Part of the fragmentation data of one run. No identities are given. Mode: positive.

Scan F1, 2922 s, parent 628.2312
x=123.1101 y=202 | x=169.1170 y=279 | x=220.9280 y=224 | x=223.1570 y=1000 | x=225.0350 y=796
x=226.0210 y=203 | x=227.0040 y=416 | x=229.0470 y=265 | x=239.0360 y=306 | x=240.1010 y=437
x=241.2560 y=571 | x=297.1711 y=323 | x=301.8830 y=268 | x=303.0190 y=307 | x=313.0930 y=304
x=314.1470 y=234 | x=354.9801 y=919 | x=359.9390 y=212 | x=371.1570 y=798 | x=372.0260 y=207
x=373.1590 y=254 | x=628.2250 y=811

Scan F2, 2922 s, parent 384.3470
x=57.0490 y=83 | x=58.9470 y=164 | x=68.9390 y=23 | x=71.0800 y=29 | x=85.0751 y=20
x=88.0340 y=41 | x=102.0920 y=85 | x=109.0870 y=22 | x=117.0561 y=48 | x=125.1060 y=26
x=135.0570 y=21 | x=149.0700 y=25 | x=213.0760 y=22 | x=284.1880 y=25 | x=321.3060 y=31
x=327.8931 y=34 | x=338.2800 y=30 | x=356.7110 y=1000 | x=358.7170 y=39

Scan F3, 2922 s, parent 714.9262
x=120.8911 y=227 | x=355.8290 y=254 | x=383.7140 y=571 | x=384.0310 y=437 | x=397.7900 y=197
x=398.7591 y=315 | x=424.7050 y=321 | x=425.7640 y=728 | x=426.1581 y=287 | x=440.8491 y=513
x=467.8801 y=856 | x=468.4380 y=275 | x=482.4300 y=189 | x=482.8611 y=419 | x=495.0180 y=275
x=509.9691 y=1000 | x=513.7711 y=264 | x=542.3250 y=186 | x=564.0201 y=216 | x=577.9490 y=863
x=591.0830 y=323 | x=604.9951 y=542

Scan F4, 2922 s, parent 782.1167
x=124.9011 y=33 | x=184.0000 y=1000 | x=384.8150 y=31 | x=426.9510 y=27 | x=468.7740 y=42
x=510.9310 y=62 | x=526.0010 y=65 | x=552.9530 y=227 | x=557.7760 y=28 | x=584.9050 y=109
x=599.6050 y=39

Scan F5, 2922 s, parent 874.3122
x=104.1030 y=48 | x=106.9210 y=33 | x=314.3530 y=1000 | x=314.9581 y=50 | x=404.1260 y=31
x=428.2801 y=33 | x=449.7330 y=43 | x=504.7620 y=45 | x=513.0470 y=33 | x=566.1661 y=42
x=567.3670 y=36 | x=575.5380 y=143 | x=577.5410 y=353 | x=578.0171 y=35 | x=601.5380 y=264
x=602.2450 y=33 | x=607.9220 y=54 | x=617.8310 y=36 | x=633.1600 y=60 | x=814.5750 y=47
x=815.5920 y=41 | x=819.6700 y=38

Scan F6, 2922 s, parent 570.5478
x=67.0360 y=316 | x=69.0550 y=377 | x=71.0350 y=736 | x=73.0501 y=199 | x=81.0611 y=674
x=83.0030 y=576 | x=85.0250 y=630 | x=93.1030 y=150 | x=94.9741 y=684 | x=97.0280 y=557
x=99.0900 y=321 | x=109.1160 y=808 | x=111.0480 y=237 | x=113.0490 y=141 | x=121.1340 y=363
x=123.0940 y=396 | x=132.9580 y=208 | x=135.1430 y=152 | x=149.0710 y=210 | x=177.1330 y=281
x=225.1401 y=612 | x=272.3200 y=1000

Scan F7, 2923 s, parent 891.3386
x=88.0191 y=555 | x=92.8890 y=470 | x=104.0220 y=375 | x=105.1030 y=750 | x=215.1501 y=439
x=284.0580 y=649 | x=297.1150 y=419 | x=314.0240 y=681 | x=364.1830 y=498 | x=400.9680 y=509
x=405.7410 y=387 | x=604.8510 y=479 | x=619.0251 y=377 | x=623.6450 y=1000 | x=633.0910 y=472
x=659.6100 y=501 | x=706.5540 y=493 | x=710.0800 y=544 | x=747.8281 y=566 | x=859.6590 y=505
x=873.3270 y=441 | x=874.3151 y=810

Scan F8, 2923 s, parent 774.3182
x=356.7080 y=129 | x=384.7670 y=599 | x=399.7250 y=144 | x=400.6520 y=133 | x=426.8600 y=560
x=441.8410 y=319 | x=468.9220 y=642 | x=483.9221 y=313 | x=510.8290 y=1000 | x=514.8240 y=509
x=526.8890 y=142 | x=537.7830 y=168 | x=542.8350 y=495 | x=543.2020 y=139 | x=552.9041 y=132
x=564.9470 y=125 | x=578.9120 y=358 | x=579.3280 y=157 | x=605.9340 y=157 | x=606.3760 y=159
x=610.8801 y=135 | x=715.9891 y=573

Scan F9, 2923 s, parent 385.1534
x=72.9551 y=202 | x=73.9620 y=102 | x=91.0770 y=238 | x=99.0340 y=147 | x=148.9671 y=194
x=167.0710 y=318 | x=169.1091 y=120 | x=221.1970 y=125 | x=222.1581 y=163 | x=223.0630 y=234
x=224.9820 y=648 | x=225.9930 y=309 | x=226.9901 y=1000 | x=228.9930 y=126 | x=238.9541 y=175
x=241.0910 y=343 | x=246.0500 y=137 | x=297.0830 y=195 | x=298.1381 y=174 | x=299.0230 y=284
x=301.0391 y=393 | x=359.1180 y=110

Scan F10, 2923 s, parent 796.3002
x=102.0891 y=1000 | x=184.0150 y=250 | x=384.8410 y=28 | x=468.8420 y=89 | x=510.7491 y=30
x=526.1330 y=26 | x=551.7360 y=25 | x=552.9700 y=196 | x=584.9230 y=122 | x=613.4611 y=25

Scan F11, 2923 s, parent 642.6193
x=81.0730 y=165 | x=88.0630 y=143 | x=95.0930 y=189 | x=106.0730 y=149 | x=134.8681 y=299
x=287.9490 y=144 | x=303.9131 y=142 | x=369.0470 y=239 | x=369.4130 y=1000 | x=371.3101 y=178
x=383.0051 y=125 | x=391.6880 y=130 | x=411.6570 y=182 | x=484.5320 y=131 | x=485.1710 y=121
x=510.8381 y=178 | x=512.6630 y=212 | x=548.2961 y=124 | x=571.3360 y=123 | x=596.7430 y=144
x=614.4690 y=148 | x=624.8980 y=144

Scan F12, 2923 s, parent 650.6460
x=102.1100 y=108 | x=252.1631 y=95 | x=264.1681 y=700 | x=354.7420 y=195 | x=356.9360 y=105
x=382.9370 y=219 | x=394.6540 y=92 | x=400.7361 y=136 | x=413.0231 y=75 | x=414.7290 y=94
x=425.0490 y=279 | x=466.8440 y=477 | x=486.4590 y=72 | x=508.9590 y=1000 | x=513.0060 y=262
x=523.8311 y=249 | x=524.2360 y=71 | x=540.9481 y=223 | x=550.9431 y=617 | x=551.4200 y=173
x=582.9960 y=213 | x=632.8361 y=363

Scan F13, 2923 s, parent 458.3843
x=88.0351 y=1000 | x=102.0500 y=342 | x=109.0730 y=86 | x=125.0520 y=135 | x=127.0871 y=564
x=139.0220 y=74 | x=141.9770 y=72 | x=153.1251 y=107 | x=181.0900 y=156 | x=193.0181 y=157
x=194.0821 y=75 | x=199.0730 y=373 | x=203.0611 y=323 | x=231.2630 y=71 | x=240.9650 y=84
x=308.1440 y=71 | x=311.1091 y=78 | x=330.2150 y=94 | x=353.0991 y=135 | x=358.6760 y=161
x=371.2500 y=73 | x=388.8860 y=97

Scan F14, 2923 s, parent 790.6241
x=85.9400 y=51 | x=102.0910 y=30 | x=142.0591 y=138 | x=147.0650 y=33 | x=163.8770 y=38
x=184.1040 y=1000 | x=185.0060 y=344 | x=185.9660 y=80 | x=238.2251 y=49 | x=244.8901 y=34
x=309.0430 y=54 | x=474.2630 y=32 | x=505.4720 y=28 | x=527.8040 y=64 | x=544.2271 y=39
x=552.6111 y=34 | x=603.5340 y=32 | x=607.3351 y=45 | x=649.5510 y=103 | x=703.0081 y=31
x=731.6010 y=61 | x=756.8160 y=30

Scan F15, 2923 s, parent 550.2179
x=149.1140 y=31 | x=221.0080 y=56 | x=222.1010 y=89 | x=226.0831 y=42 | x=227.0550 y=58
x=239.0850 y=105 | x=240.0780 y=94 | x=240.9700 y=74 | x=241.9650 y=39 | x=296.1600 y=42
x=297.1360 y=32 | x=301.0031 y=27 | x=356.7100 y=341 | x=370.0060 y=26 | x=371.0360 y=32
x=372.1920 y=50 | x=384.7710 y=1000 | x=426.7711 y=602 | x=427.3770 y=33 | x=468.7960 y=425
x=510.8610 y=99 | x=511.2581 y=66

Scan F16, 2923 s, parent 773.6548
x=184.0880 y=1000 | x=184.9940 y=78 | x=221.1500 y=67 | x=239.0141 y=71 | x=369.1220 y=61
x=382.7920 y=130 | x=424.8920 y=199 | x=439.8140 y=84 | x=466.9100 y=276 | x=481.5780 y=61
x=482.1020 y=80 | x=508.7111 y=269 | x=509.0690 y=313 | x=512.8670 y=281 | x=514.2241 y=68
x=540.9070 y=211 | x=551.0680 y=156 | x=562.2990 y=62 | x=576.9070 y=155 | x=604.0780 y=204
x=649.5560 y=143 | x=714.0240 y=224

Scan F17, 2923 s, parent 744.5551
x=124.9440 y=51 | x=184.0181 y=1000 | x=185.0660 y=37 | x=283.1170 y=51 | x=385.9970 y=65
x=412.7690 y=48 | x=413.8051 y=94 | x=427.9501 y=86 | x=428.4080 y=51 | x=455.5350 y=85
x=455.9520 y=62 | x=497.8040 y=45 | x=512.7531 y=175 | x=513.1710 y=78 | x=538.8370 y=47
x=539.8870 y=269 | x=540.3010 y=42 | x=596.2100 y=41 | x=603.5870 y=370 | x=621.7410 y=176
x=622.0440 y=186 | x=702.9330 y=55

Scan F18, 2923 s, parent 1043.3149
x=331.3950 y=196 | x=356.6900 y=218 | x=383.0240 y=226 | x=384.8800 y=750 | x=427.0600 y=345
x=441.7921 y=631 | x=467.7401 y=447 | x=468.9111 y=1000 | x=469.2650 y=268 | x=500.9270 y=220
x=509.8180 y=353 | x=510.8600 y=313 | x=511.3240 y=313 | x=525.9530 y=979 | x=550.7950 y=193
x=551.9210 y=204 | x=552.8750 y=903 | x=563.3940 y=203 | x=585.0490 y=389 | x=729.3720 y=341
x=848.6351 y=302 | x=1026.0441 y=235

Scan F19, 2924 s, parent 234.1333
x=57.0460 y=111 | x=66.9840 y=50 | x=69.0930 y=38 | x=70.9090 y=65 | x=83.0820 y=114
x=89.0310 y=96 | x=92.9460 y=64 | x=99.0710 y=47 | x=100.9900 y=171 | x=106.9820 y=41
x=108.9500 y=60 | x=111.1040 y=763 | x=129.0220 y=150 | x=147.0210 y=119 | x=155.1210 y=970
x=173.0320 y=1000 | x=177.8451 y=100 | x=192.1351 y=46 | x=199.0680 y=150 | x=206.1790 y=63
x=216.1250 y=82 | x=217.0660 y=995

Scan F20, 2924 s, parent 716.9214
x=357.6840 y=236 | x=383.7430 y=236 | x=384.8030 y=319 | x=385.7140 y=372 | x=399.9420 y=190
x=400.7671 y=415 | x=426.7570 y=327 | x=427.8730 y=725 | x=442.6500 y=302 | x=469.8831 y=458
x=483.8020 y=181 | x=484.8640 y=395 | x=494.8430 y=260 | x=510.8610 y=215 | x=511.9450 y=1000
x=515.8190 y=498 | x=522.9840 y=181 | x=543.9141 y=299 | x=565.7850 y=205 | x=578.9351 y=269
x=580.0200 y=278 | x=606.9360 y=333

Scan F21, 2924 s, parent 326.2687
x=56.9920 y=196 | x=59.0030 y=496 | x=62.0401 y=43 | x=71.0680 y=78 | x=84.9600 y=74
x=88.9710 y=64 | x=95.0911 y=51 | x=117.1270 y=54 | x=120.9360 y=84 | x=164.1910 y=34
x=165.0631 y=86 | x=183.0060 y=160 | x=207.1450 y=33 | x=209.1990 y=48 | x=242.0530 y=1000
x=245.0991 y=44 | x=251.9730 y=41 | x=266.2120 y=35 | x=268.0970 y=59 | x=284.0820 y=73
x=308.2451 y=50 | x=309.2161 y=81

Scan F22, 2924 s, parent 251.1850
x=56.9151 y=438 | x=58.9880 y=938 | x=60.0330 y=272 | x=69.0440 y=112 | x=81.0460 y=80
x=88.0720 y=181 | x=98.9300 y=100 | x=101.0410 y=239 | x=121.0800 y=135 | x=123.0950 y=108
x=124.0421 y=130 | x=147.9061 y=134 | x=149.9151 y=355 | x=164.0620 y=170 | x=166.0900 y=136
x=169.9020 y=85 | x=178.0300 y=146 | x=191.1501 y=145 | x=195.9470 y=414 | x=224.0340 y=329
x=234.1410 y=420 | x=235.1590 y=1000

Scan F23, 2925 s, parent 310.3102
x=57.0370 y=149 | x=59.0470 y=708 | x=59.9090 y=178 | x=68.9520 y=208 | x=70.9950 y=89
x=80.9730 y=62 | x=83.0920 y=137 | x=87.0560 y=91 | x=88.0690 y=103 | x=95.1050 y=103
x=97.1271 y=227 | x=100.9750 y=1000 | x=111.1210 y=109 | x=121.0640 y=114 | x=123.1080 y=87
x=130.9101 y=79 | x=138.9880 y=59 | x=180.9101 y=141 | x=209.2001 y=105 | x=265.1610 y=243
x=275.1250 y=173 | x=293.3250 y=191

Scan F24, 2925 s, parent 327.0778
x=56.9830 y=63 | x=71.0810 y=65 | x=72.9671 y=89 | x=85.0410 y=29 | x=88.0890 y=80
x=89.0980 y=31 | x=90.0280 y=28 | x=90.9810 y=76 | x=98.9011 y=246 | x=102.1040 y=104
x=125.1041 y=42 | x=153.0311 y=32 | x=153.9601 y=46 | x=209.0200 y=51 | x=221.1530 y=779
x=225.1671 y=268 | x=226.9130 y=43 | x=232.9870 y=46 | x=233.9711 y=26 | x=239.1310 y=1000
x=252.2290 y=55 | x=310.1470 y=49

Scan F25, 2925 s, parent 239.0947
x=57.0440 y=494 | x=57.9290 y=216 | x=69.0951 y=185 | x=72.9671 y=862 | x=83.0910 y=193
x=88.9690 y=445 | x=91.0420 y=722 | x=92.0270 y=429 | x=103.1081 y=680 | x=105.0081 y=625
x=105.9901 y=197 | x=110.9690 y=371 | x=139.0711 y=207 | x=142.1291 y=202 | x=151.9430 y=305
x=155.9890 y=377 | x=158.0721 y=382 | x=163.9740 y=213 | x=170.1730 y=187 | x=183.1361 y=176
x=212.0851 y=173 | x=222.0830 y=1000

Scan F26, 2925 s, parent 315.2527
x=54.9361 y=358 | x=56.9340 y=357 | x=69.0650 y=110 | x=71.0310 y=374 | x=81.0190 y=270
x=82.0441 y=172 | x=90.9911 y=625 | x=92.0660 y=265 | x=93.1200 y=151 | x=95.0890 y=124
x=97.1070 y=235 | x=111.1270 y=160 | x=121.1320 y=570 | x=139.0730 y=1000 | x=149.0161 y=485
x=150.0020 y=222 | x=150.9530 y=167 | x=159.0990 y=106 | x=185.0231 y=269 | x=203.1150 y=837
x=225.0210 y=116 | x=226.0680 y=468

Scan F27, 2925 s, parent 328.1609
x=56.9570 y=85 | x=69.0711 y=43 | x=71.0250 y=27 | x=72.9811 y=108 | x=88.0420 y=49
x=91.0141 y=95 | x=98.9860 y=143 | x=102.0170 y=74 | x=153.1380 y=32 | x=154.1151 y=32
x=174.8931 y=35 | x=221.1450 y=729 | x=221.7550 y=37 | x=225.0520 y=401 | x=225.9901 y=31
x=226.9720 y=35 | x=233.7950 y=32 | x=238.2550 y=37 | x=239.1000 y=1000 | x=243.8501 y=43
x=251.9420 y=32 | x=310.3070 y=34

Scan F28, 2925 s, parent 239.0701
x=54.9000 y=144 | x=57.0091 y=523 | x=58.9750 y=182 | x=66.9910 y=201 | x=69.0190 y=144
x=73.0350 y=479 | x=81.0011 y=170 | x=89.0480 y=652 | x=91.0421 y=722 | x=95.0141 y=251
x=97.0711 y=142 | x=102.0591 y=971 | x=105.0480 y=507 | x=109.0880 y=220 | x=119.0551 y=156
x=123.1271 y=329 | x=132.9891 y=184 | x=149.0280 y=142 | x=160.9660 y=126 | x=163.0090 y=186
x=165.1140 y=136 | x=221.1040 y=1000

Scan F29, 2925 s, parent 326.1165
x=69.0160 y=36 | x=71.0370 y=50 | x=84.9250 y=27 | x=88.0111 y=92 | x=89.0251 y=45
x=95.0430 y=25 | x=100.0821 y=26 | x=102.0240 y=34 | x=117.0880 y=66 | x=121.0231 y=96
x=154.9231 y=25 | x=165.0060 y=58 | x=175.1240 y=55 | x=183.0320 y=65 | x=187.9890 y=40
x=192.9300 y=33 | x=206.9591 y=25 | x=242.0460 y=1000 | x=252.2350 y=28 | x=266.0181 y=44
x=284.2341 y=48 | x=291.2751 y=91

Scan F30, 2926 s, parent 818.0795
x=97.0670 y=149 | x=108.9920 y=187 | x=183.9501 y=1000 | x=355.1760 y=253 | x=356.7690 y=149
x=384.7350 y=287 | x=443.1600 y=197 | x=484.0911 y=224 | x=484.8011 y=369 | x=494.9960 y=222
x=495.7910 y=150 | x=500.2190 y=174 | x=510.8690 y=429 | x=527.0771 y=214 | x=535.6750 y=135
x=537.6141 y=315 | x=551.7680 y=147 | x=552.7480 y=740 | x=563.2340 y=172 | x=584.8290 y=147
x=661.7870 y=136 | x=782.8411 y=273

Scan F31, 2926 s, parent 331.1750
x=54.9080 y=67 | x=57.0050 y=102 | x=70.9811 y=83 | x=73.0730 y=51 | x=81.0270 y=83
x=85.0450 y=85 | x=91.1170 y=133 | x=92.1150 y=72 | x=95.0571 y=79 | x=96.9881 y=50
x=99.0080 y=1000 | x=100.9360 y=48 | x=107.9750 y=54 | x=109.0591 y=47 | x=117.1190 y=54
x=148.9661 y=69 | x=171.0641 y=71 | x=197.1041 y=45 | x=214.8070 y=43 | x=228.8880 y=90
x=270.9760 y=163 | x=313.2850 y=112

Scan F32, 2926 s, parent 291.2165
x=56.9450 y=547 | x=58.9010 y=190 | x=68.9760 y=88 | x=82.9471 y=86 | x=84.9800 y=83
x=95.1150 y=128 | x=104.9640 y=188 | x=108.9810 y=121 | x=120.9581 y=1000 | x=122.9910 y=246
x=127.1180 y=92 | x=136.9930 y=160 | x=149.1920 y=128 | x=175.1280 y=133 | x=179.1890 y=143
x=196.9601 y=186 | x=207.1781 y=88 | x=213.2251 y=116 | x=231.1090 y=124 | x=235.0631 y=109
x=245.2660 y=101 | x=273.0621 y=176

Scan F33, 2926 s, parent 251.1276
x=54.9250 y=23 | x=56.9600 y=97 | x=58.9561 y=1000 | x=71.0241 y=22 | x=95.0980 y=102
x=99.0470 y=223 | x=107.0620 y=24 | x=109.1090 y=24 | x=117.1220 y=35 | x=119.9820 y=86
x=121.1500 y=27 | x=123.0210 y=23 | x=149.0150 y=240 | x=152.0090 y=30 | x=153.0680 y=58
x=162.9700 y=44 | x=167.0350 y=24 | x=176.9731 y=30 | x=191.0190 y=23 | x=209.1960 y=36
x=215.0980 y=24 | x=233.0060 y=79

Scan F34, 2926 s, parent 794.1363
x=85.1050 y=91 | x=102.0861 y=1000 | x=314.1560 y=126 | x=315.2910 y=204 | x=316.1721 y=242
x=328.2100 y=125 | x=424.0221 y=188 | x=440.3930 y=74 | x=469.1000 y=73 | x=469.9190 y=170
x=507.8941 y=72 | x=516.0610 y=97 | x=523.1291 y=207 | x=545.4100 y=72 | x=549.9691 y=213
x=554.3780 y=83 | x=582.0860 y=228 | x=586.1150 y=87 | x=705.6260 y=124 | x=725.3330 y=86
x=758.3730 y=221 | x=776.5270 y=79

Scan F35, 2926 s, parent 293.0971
x=56.9120 y=69 | x=59.0010 y=220 | x=70.9450 y=91 | x=101.0731 y=1000 | x=107.1241 y=62
x=109.0821 y=58 | x=121.1270 y=106 | x=123.0450 y=762 | x=133.0430 y=43 | x=136.9241 y=45
x=138.9880 y=45 | x=148.9650 y=365 | x=163.0970 y=75 | x=193.2050 y=64 | x=197.0310 y=73
x=205.0521 y=43 | x=209.1560 y=68 | x=237.0260 y=105 | x=238.0980 y=44 | x=257.1300 y=68
x=274.9870 y=54 | x=275.3241 y=75

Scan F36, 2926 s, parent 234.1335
x=40.9060 y=26 | x=57.0280 y=1000 | x=58.9531 y=22 | x=68.9990 y=37 | x=81.0990 y=24
x=94.9900 y=83 | x=97.1271 y=25 | x=101.0241 y=50 | x=109.0210 y=29 | x=118.0981 y=42
x=119.1050 y=23 | x=123.0720 y=84 | x=135.0151 y=32 | x=137.0890 y=26 | x=163.1510 y=25
x=165.0801 y=30 | x=174.9760 y=30 | x=177.0600 y=25 | x=179.0771 y=911 | x=217.0560 y=45
x=218.0100 y=28 | x=219.1941 y=25

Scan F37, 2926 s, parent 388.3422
x=54.9170 y=36 | x=56.9540 y=168 | x=71.0520 y=199 | x=72.9820 y=47 | x=74.0350 y=39
x=83.0530 y=53 | x=90.9170 y=66 | x=111.0880 y=618 | x=129.0710 y=1000 | x=147.0390 y=481
x=148.8111 y=58 | x=223.1841 y=43 | x=226.1331 y=68 | x=226.8420 y=73 | x=227.1620 y=49
x=228.0661 y=95 | x=240.8860 y=37 | x=259.2810 y=30 | x=284.9500 y=111 | x=295.8071 y=36
x=354.8350 y=62 | x=355.1581 y=125

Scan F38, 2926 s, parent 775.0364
x=184.0470 y=54 | x=314.2891 y=439 | x=315.2721 y=1000 | x=355.7901 y=59 | x=383.9660 y=123
x=399.6950 y=49 | x=425.0330 y=50 | x=425.8720 y=86 | x=440.6931 y=65 | x=467.8250 y=92
x=482.7411 y=68 | x=509.9490 y=283 | x=513.7440 y=124 | x=515.0041 y=62 | x=526.0211 y=45
x=541.8101 y=102 | x=542.2130 y=61 | x=551.8500 y=38 | x=577.9960 y=80 | x=590.9581 y=60
x=604.9320 y=113 | x=715.0650 y=180

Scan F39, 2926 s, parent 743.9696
x=184.0611 y=411 | x=355.8350 y=87 | x=411.9850 y=181 | x=426.8831 y=153 | x=440.6680 y=112
x=452.4931 y=102 | x=453.7260 y=477 | x=454.1391 y=163 | x=468.7750 y=196 | x=482.9210 y=197
x=483.5781 y=80 | x=495.9160 y=515 | x=510.8521 y=541 | x=524.8361 y=195 | x=525.2061 y=96
x=537.3701 y=80 | x=537.9720 y=1000 | x=579.9131 y=97 | x=618.9540 y=160 | x=619.5891 y=109
x=619.9930 y=796 | x=700.8461 y=130

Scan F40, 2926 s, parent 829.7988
x=71.0210 y=22 | x=83.0780 y=23 | x=85.9780 y=27 | x=125.0990 y=41 | x=134.9390 y=20
x=184.0860 y=296 | x=218.9980 y=23 | x=225.2240 y=80 | x=299.1391 y=34 | x=523.1610 y=28
x=523.5000 y=341 | x=523.9340 y=59 | x=570.1600 y=33 | x=570.6290 y=1000 | x=578.9840 y=23
x=646.4891 y=60 | x=770.5630 y=26 | x=787.7180 y=22

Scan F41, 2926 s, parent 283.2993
x=54.8991 y=116 | x=57.0001 y=24 | x=88.0431 y=392 | x=142.0970 y=1000

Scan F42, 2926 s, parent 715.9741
x=356.7130 y=229 | x=384.7160 y=1000 | x=399.9190 y=158 | x=400.7440 y=207 | x=425.7061 y=127
x=426.7841 y=965 | x=441.7420 y=234 | x=468.7461 y=479 | x=483.7820 y=248 | x=484.1760 y=107
x=510.8720 y=725 | x=514.7990 y=360 | x=515.6230 y=170 | x=521.7990 y=190 | x=542.9390 y=493
x=549.7271 y=148 | x=564.0120 y=245 | x=564.8921 y=159 | x=578.9260 y=488 | x=591.9920 y=188
x=606.0210 y=534 | x=715.9661 y=167

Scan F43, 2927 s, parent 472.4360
x=74.0421 y=231 | x=81.0470 y=92 | x=88.0580 y=408 | x=94.9830 y=51 | x=101.1210 y=65
x=102.1021 y=1000 | x=183.9830 y=86 | x=213.0120 y=61 | x=231.1360 y=299 | x=297.2310 y=57
x=357.2820 y=85 | x=359.1640 y=55 | x=374.8380 y=94 | x=384.1420 y=84 | x=384.6801 y=85
x=385.2370 y=61 | x=393.6871 y=53 | x=401.7970 y=51 | x=402.4630 y=55 | x=437.2060 y=108
x=454.2940 y=142 | x=454.7641 y=72

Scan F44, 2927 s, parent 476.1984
x=88.0781 y=1000 | x=89.1240 y=425 | x=102.0350 y=400 | x=142.0560 y=778 | x=167.0071 y=676
x=167.9971 y=529 | x=222.1400 y=417 | x=224.0691 y=353 | x=225.0031 y=336 | x=225.9191 y=375
x=226.9970 y=741 | x=239.2160 y=614 | x=240.0201 y=649 | x=240.8960 y=326 | x=242.0030 y=426
x=297.2480 y=583 | x=298.0360 y=586 | x=300.0020 y=357 | x=301.0260 y=537 | x=301.9500 y=310
x=355.9331 y=323 | x=372.1660 y=646

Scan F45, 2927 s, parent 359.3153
x=54.9190 y=81 | x=56.9610 y=148 | x=70.9920 y=55 | x=72.9640 y=43 | x=81.0591 y=70
x=83.0661 y=40 | x=85.0380 y=60 | x=91.0120 y=56 | x=95.0390 y=84 | x=96.9881 y=77
x=99.0120 y=1000 | x=100.1040 y=313 | x=111.0210 y=38 | x=123.0890 y=49 | x=177.1990 y=41
x=207.0841 y=28 | x=222.9490 y=27 | x=226.0370 y=51 | x=243.1690 y=28 | x=269.1700 y=31
x=270.0540 y=156 | x=341.1811 y=137

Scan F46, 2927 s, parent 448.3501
x=56.9591 y=268 | x=71.0450 y=361 | x=72.9800 y=236 | x=74.9900 y=67 | x=88.0280 y=164
x=91.1150 y=161 | x=99.0480 y=226 | x=142.0970 y=137 | x=148.9340 y=1000 | x=149.9940 y=504
x=151.1360 y=67 | x=166.9590 y=365 | x=168.0690 y=116 | x=199.1091 y=86 | x=223.2160 y=65
x=269.0291 y=66 | x=358.7750 y=103 | x=359.9570 y=159 | x=360.7811 y=301 | x=361.2371 y=226
x=361.9810 y=336 | x=362.3140 y=100

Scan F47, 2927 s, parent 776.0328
x=384.7201 y=538 | x=400.8260 y=152 | x=425.7680 y=97 | x=426.8200 y=377 | x=441.8280 y=334
x=467.8600 y=191 | x=468.8010 y=640 | x=472.7170 y=127 | x=483.9280 y=374 | x=509.8591 y=101
x=510.9790 y=1000 | x=514.6160 y=328 | x=515.0350 y=316 | x=526.8340 y=196 | x=542.9300 y=845
x=552.9840 y=200 | x=564.9450 y=113 | x=578.8921 y=439 | x=591.9490 y=181 | x=606.0690 y=326
x=715.9000 y=408 | x=716.3160 y=149

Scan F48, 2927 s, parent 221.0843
x=56.9511 y=31 | x=58.9730 y=25 | x=68.9500 y=27 | x=73.0571 y=172 | x=75.0511 y=77
x=89.1180 y=22 | x=91.0310 y=122 | x=91.9690 y=22 | x=93.0440 y=88 | x=96.9840 y=21
x=107.1481 y=23 | x=121.0971 y=33 | x=149.0410 y=1000 | x=176.8570 y=49 | x=208.8540 y=31

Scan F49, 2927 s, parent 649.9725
x=353.7770 y=95 | x=355.7511 y=163 | x=381.7931 y=363 | x=382.8961 y=77 | x=397.6631 y=181
x=399.8440 y=265 | x=422.9210 y=79 | x=423.9471 y=275 | x=438.8700 y=170 | x=456.9671 y=203
x=465.3460 y=114 | x=465.8250 y=338 | x=466.1580 y=173 | x=480.8140 y=119 | x=484.0590 y=101
x=507.7120 y=257 | x=508.0750 y=257 | x=512.0710 y=91 | x=522.8450 y=188 | x=549.9890 y=1000
x=582.0420 y=160 | x=601.8810 y=94

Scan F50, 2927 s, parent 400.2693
x=55.0320 y=49 | x=57.0040 y=224 | x=71.0970 y=82 | x=72.0760 y=51 | x=73.9461 y=46
x=83.0741 y=55 | x=85.0461 y=58 | x=88.0830 y=1000 | x=101.1050 y=94 | x=102.1080 y=69
x=110.9721 y=121 | x=128.9730 y=111 | x=147.0680 y=70 | x=193.1210 y=68 | x=198.8140 y=48
x=199.1430 y=68 | x=200.0011 y=78 | x=221.0770 y=50 | x=249.1300 y=252 | x=267.1811 y=310
x=277.2350 y=199 | x=295.3080 y=100

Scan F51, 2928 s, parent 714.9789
x=82.9370 y=218 | x=121.1470 y=219 | x=355.6770 y=377 | x=382.8250 y=217 | x=383.9420 y=434
x=398.7401 y=298 | x=399.7171 y=208 | x=425.9420 y=1000 | x=440.8420 y=448 | x=448.9050 y=205
x=466.9110 y=322 | x=467.7480 y=991 | x=468.0500 y=332 | x=482.9980 y=225 | x=509.9450 y=917
x=513.7780 y=280 | x=514.5370 y=232 | x=541.9230 y=904 | x=562.9821 y=470 | x=577.8940 y=568
x=590.9930 y=342 | x=605.0220 y=393

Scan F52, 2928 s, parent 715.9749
x=355.9920 y=283 | x=384.7220 y=449 | x=385.6600 y=374 | x=386.0500 y=446 | x=398.8921 y=518
x=400.7141 y=412 | x=427.6620 y=614 | x=428.0381 y=422 | x=442.8281 y=491 | x=468.7890 y=447
x=469.7631 y=784 | x=483.9420 y=422 | x=484.4790 y=648 | x=484.8591 y=383 | x=510.8961 y=535
x=511.8170 y=626 | x=522.9060 y=664 | x=543.9110 y=430 | x=564.9910 y=326 | x=579.9260 y=1000
x=592.9460 y=319 | x=606.9420 y=716

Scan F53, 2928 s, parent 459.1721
x=72.9710 y=216 | x=88.0530 y=304 | x=91.0591 y=174 | x=148.9320 y=520 | x=149.9590 y=234
x=159.0160 y=176 | x=167.0290 y=681 | x=168.0060 y=419 | x=221.1160 y=691 | x=222.1280 y=573
x=225.0910 y=696 | x=226.0950 y=1000 | x=227.0410 y=221 | x=238.8881 y=234 | x=239.2090 y=399
x=240.0350 y=535 | x=282.1590 y=163 | x=296.0370 y=260 | x=299.2240 y=278 | x=300.1200 y=537
x=370.1040 y=243 | x=383.3091 y=484

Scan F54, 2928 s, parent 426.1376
x=69.0010 y=41 | x=74.0371 y=48 | x=84.0340 y=28 | x=85.0461 y=33 | x=87.9801 y=92
x=98.9840 y=34 | x=101.0600 y=150 | x=102.0101 y=46 | x=111.1370 y=57 | x=122.9331 y=27
x=158.9801 y=37 | x=228.7610 y=214 | x=229.0711 y=89 | x=247.0300 y=47 | x=271.0670 y=65
x=326.3260 y=26 | x=355.7420 y=1000 | x=357.8000 y=62 | x=369.3951 y=40 | x=369.8831 y=54
x=384.0091 y=67 | x=408.1660 y=44

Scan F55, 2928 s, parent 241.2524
x=54.9411 y=829 | x=56.9350 y=924 | x=66.9330 y=180 | x=69.0751 y=1000 | x=70.9281 y=323
x=80.9390 y=337 | x=83.0610 y=659 | x=84.9820 y=333 | x=87.0000 y=191 | x=95.0120 y=236
x=97.1350 y=436 | x=102.0820 y=669 | x=105.0750 y=601 | x=113.9760 y=197 | x=121.0370 y=373
x=135.0480 y=369 | x=149.1630 y=227 | x=156.9031 y=212 | x=158.9391 y=181 | x=181.1590 y=290
x=185.1220 y=463 | x=223.1170 y=378

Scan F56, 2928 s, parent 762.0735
x=88.0470 y=552 | x=183.9830 y=1000 | x=239.0561 y=197 | x=241.1580 y=130 | x=283.0131 y=314
x=284.2680 y=173 | x=299.1301 y=469 | x=300.7471 y=283 | x=302.9991 y=142 | x=317.2251 y=123
x=355.2660 y=152 | x=358.0540 y=136 | x=359.7210 y=114 | x=361.1840 y=198 | x=418.1840 y=129
x=468.9980 y=114 | x=504.2971 y=119 | x=506.9220 y=129 | x=510.1580 y=147 | x=524.5400 y=114
x=538.9401 y=113 | x=621.4540 y=118

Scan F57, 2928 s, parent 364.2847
x=57.0280 y=390 | x=74.0351 y=59 | x=81.0001 y=83 | x=85.0510 y=43 | x=85.9970 y=64
x=88.9650 y=47 | x=102.1190 y=1000 | x=120.9920 y=53 | x=148.9550 y=534 | x=150.0310 y=192
x=184.9290 y=54 | x=250.9650 y=112 | x=252.2770 y=78 | x=254.2820 y=46 | x=272.3281 y=89
x=278.9601 y=52 | x=300.0320 y=41 | x=303.0821 y=64 | x=328.3230 y=47 | x=336.1221 y=45
x=346.3481 y=63 | x=346.9371 y=77

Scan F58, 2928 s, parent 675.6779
x=81.0591 y=85 | x=135.0721 y=84 | x=147.0440 y=73 | x=161.1260 y=153 | x=175.1340 y=84
x=184.0800 y=327 | x=257.1600 y=95 | x=355.8960 y=79 | x=369.4170 y=1000 | x=382.8340 y=121
x=383.7531 y=547 | x=398.9560 y=105 | x=399.9030 y=95 | x=425.8050 y=511 | x=440.7580 y=75
x=467.8450 y=459 | x=482.8611 y=178 | x=509.9910 y=661 | x=524.8990 y=252 | x=538.8040 y=78
x=551.9371 y=702 | x=583.9190 y=88

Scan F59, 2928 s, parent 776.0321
x=102.1011 y=751 | x=386.7520 y=328 | x=427.7681 y=156 | x=428.7931 y=281 | x=443.8000 y=262
x=470.8051 y=356 | x=485.1240 y=200 | x=485.9300 y=283 | x=486.7710 y=170 | x=512.9261 y=960
x=516.7391 y=500 | x=527.9680 y=175 | x=544.8820 y=1000 | x=554.9301 y=188 | x=566.0670 y=252
x=566.9191 y=259 | x=580.6450 y=244 | x=581.0001 y=366 | x=593.9130 y=177 | x=608.2240 y=502
x=717.8701 y=240 | x=718.1840 y=281

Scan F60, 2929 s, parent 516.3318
x=60.0431 y=349 | x=81.0590 y=248 | x=85.0320 y=722 | x=90.0971 y=276 | x=114.8730 y=168
x=121.1581 y=390 | x=144.9960 y=282 | x=155.1160 y=199 | x=156.0250 y=221 | x=184.8171 y=204
x=243.1340 y=275 | x=281.1140 y=184 | x=318.1750 y=411 | x=320.0361 y=179 | x=327.1630 y=1000
x=329.1350 y=277 | x=343.3110 y=292 | x=344.1900 y=250 | x=355.0921 y=929 | x=361.9480 y=303
x=386.8610 y=207 | x=473.4710 y=239

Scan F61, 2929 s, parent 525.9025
x=370.8680 y=31 | x=371.7900 y=481 | x=399.7960 y=1000 | x=441.5290 y=123 | x=441.9110 y=181
x=442.4650 y=27 | x=483.8780 y=100

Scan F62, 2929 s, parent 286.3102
x=55.0230 y=208 | x=57.0130 y=1000 | x=69.0840 y=217 | x=71.0091 y=325 | x=80.9370 y=133
x=85.0770 y=331 | x=89.0101 y=134 | x=95.0661 y=192 | x=96.9070 y=174 | x=98.8650 y=131
x=142.1170 y=142 | x=143.0981 y=127 | x=143.9450 y=161 | x=144.9251 y=184 | x=152.9290 y=229
x=181.9150 y=132 | x=218.8400 y=153 | x=240.9971 y=231 | x=241.8951 y=142 | x=244.0351 y=135
x=251.0720 y=292 | x=269.7941 y=183

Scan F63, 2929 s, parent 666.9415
x=71.1041 y=34 | x=95.0171 y=29 | x=121.0831 y=43 | x=135.1570 y=89 | x=147.1300 y=121
x=148.9640 y=32 | x=161.1290 y=109 | x=175.0961 y=45 | x=189.0980 y=32 | x=203.1360 y=46
x=243.2370 y=48 | x=247.1690 y=38 | x=257.1651 y=50 | x=259.2440 y=30 | x=287.3390 y=38
x=369.4150 y=1000 | x=416.7760 y=38 | x=458.6560 y=36 | x=500.9751 y=35 | x=515.9520 y=72
x=542.8860 y=58 | x=624.9040 y=61

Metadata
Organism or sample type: Homo sapiens
Mass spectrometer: Orbitrap Eclipse
Method: MS/MS in quadrupole linear ion trap
Material: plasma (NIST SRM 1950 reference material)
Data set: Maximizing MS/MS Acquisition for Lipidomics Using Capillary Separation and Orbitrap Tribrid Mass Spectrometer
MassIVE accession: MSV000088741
